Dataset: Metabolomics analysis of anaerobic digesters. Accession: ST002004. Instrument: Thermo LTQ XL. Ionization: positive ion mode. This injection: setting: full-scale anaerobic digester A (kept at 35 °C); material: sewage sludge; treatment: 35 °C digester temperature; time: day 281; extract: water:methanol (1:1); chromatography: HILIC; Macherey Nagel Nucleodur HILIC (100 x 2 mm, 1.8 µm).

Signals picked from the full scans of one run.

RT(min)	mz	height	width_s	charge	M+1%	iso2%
10.35	104.106	1.1e4	19	-	-	-
10.37	74.096	1.1e5	22	-	-	-
10.37	181.028	8.9e4	19	-	-	-
10.37	288.118	2.4e4	7	-	-	-
10.37	378.979	2.0e4	6	-	-	-
10.37	401.177	1.4e4	5	-	-	-
10.37	146.095	1.3e4	8	-	-	-
10.37	98.975	1.1e4	6	-	-	-
10.38	207.158	9.2e3	6	-	-	-
10.40	158.996	3.8e4	7	-	-	-
10.41	176.139	3.1e5	12	-	-	-
10.41	123.091	1.9e5	21	1	5	-
10.41	609.175	5.4e4	7	1	25	24
10.41	219.017	4.9e4	22	-	-	-
10.41	178.125	3.8e4	24	-	-	-
10.41	246.206	3.1e4	24	-	-	-
10.41	212.086	2.9e4	19	-	-	-
10.41	199.039	2.8e4	13	-	-	-
10.41	196.952	2.8e4	9	-	-	-
10.41	286.123	2.8e4	8	-	-	-
10.41	164.049	1.9e4	25	-	-	-
10.41	246.144	1.1e4	7	-	-	-
10.41	77.004	1.1e4	10	-	-	-
10.41	117.113	9.5e3	9	-	-	-
10.42	120.966	1.0e5	7	-	-	-
10.42	140.001	8.4e4	18	-	-	-
10.42	192.141	7.5e4	23	-	-	-
10.42	136.940	7.1e4	11	-	-	-
10.42	158.012	1.9e4	6	-	-	-
10.42	204.141	1.9e4	26	-	-	-
10.42	146.093	1.8e4	27	-	-	-
10.42	305.087	1.4e4	6	-	-	-
10.42	266.156	1.4e4	13	-	-	-
10.42	343.021	1.4e4	6	-	-	-
10.42	164.122	1.3e4	9	-	-	-
10.42	260.044	1.1e4	13	-	-	-
10.42	420.279	7.2e3	5	-	-	-
10.44	60.044	3.9e5	9	-	-	-
10.44	81.987	3.8e4	6	-	-	-
10.44	158.996	3.8e4	10	-	-	-
10.44	286.099	1.5e4	9	-	-	-
10.44	458.635	1.1e4	6	-	-	-
10.44	77.070	9.2e3	4	-	-	-
10.45	104.992	4.0e5	3	-	-	-
10.45	363.005	4.0e4	10	-	-	-
10.47	297.158	4.8e4	4	-	-	-
10.47	327.045	2.2e4	9	-	-	-
10.47	279.159	1.1e4	9	-	-	-
10.48	325.049	3.0e5	9	-	-	-
10.48	180.978	9.4e4	8	-	-	-
10.48	81.987	2.2e4	12	-	-	-
10.48	178.126	2.2e4	4	-	-	-
10.48	278.955	1.5e4	4	-	-	-
10.50	546.193	4.8e4	4	-	-	-
10.50	375.250	2.3e4	13	-	-	-
10.50	541.165	1.9e4	4	-	-	-
10.50	125.070	1.7e4	9	-	-	-
10.50	268.081	1.4e4	27	-	-	-
10.50	96.921	1.3e4	4	-	-	-
10.50	104.107	1.2e4	23	-	-	-
10.51	140.068	1.9e5	9	-	-	-
10.51	593.200	1.2e5	5	1	13	13
10.51	347.031	9.1e4	15	-	-	-
10.51	568.175	8.1e4	5	-	-	-
10.51	326.065	4.4e4	17	-	-	-
10.51	222.005	3.7e4	6	-	-	-
10.51	419.276	3.0e4	15	-	-	-
10.51	218.943	1.3e4	6	-	-	-
10.53	299.043	1.2e5	10	1	9	-
10.53	240.103	4.9e4	11	-	-	-
10.53	156.042	2.9e4	10	-	-	-
10.53	261.074	1.5e4	6	-	-	-
10.54	590.157	2.1e4	9	-	-	-
10.54	366.054	1.5e4	7	-	-	-
10.56	239.100	7.2e4	11	-	-	-
10.56	261.092	5.4e4	12	-	-	-
10.56	261.082	4.9e4	13	-	-	-
10.56	381.047	2.8e4	16	-	-	-
10.56	283.075	2.5e4	6	-	-	-
10.57	186.991	6.5e4	5	-	-	-
10.57	285.065	5.8e4	14	-	-	-
10.57	369.014	4.1e4	14	-	-	-
10.57	180.987	1.8e4	8	-	-	-
10.57	106.971	1.7e4	4	-	-	-
10.59	241.110	4.5e4	11	-	-	-
10.59	262.085	2.0e4	7	-	-	-
10.59	239.213	1.8e4	11	-	-	-
10.59	406.073	1.3e4	9	-	-	-
10.60	499.186	7.3e4	11	1	22	-
10.60	80.947	6.8e4	10	-	-	-
10.60	186.987	5.0e4	12	-	-	-
10.60	239.119	3.5e4	7	-	-	-
10.60	239.097	3.3e4	9	-	-	-
10.60	451.017	1.8e4	9	-	-	-
10.62	477.204	5.3e4	11	-	-	-
10.62	625.153	4.1e4	7	-	-	-
10.62	242.105	1.9e4	11	-	-	-
10.62	501.119	1.7e4	8	-	-	-
10.63	447.076	2.4e5	13	1	14	-
10.63	521.167	4.8e4	10	-	-	-
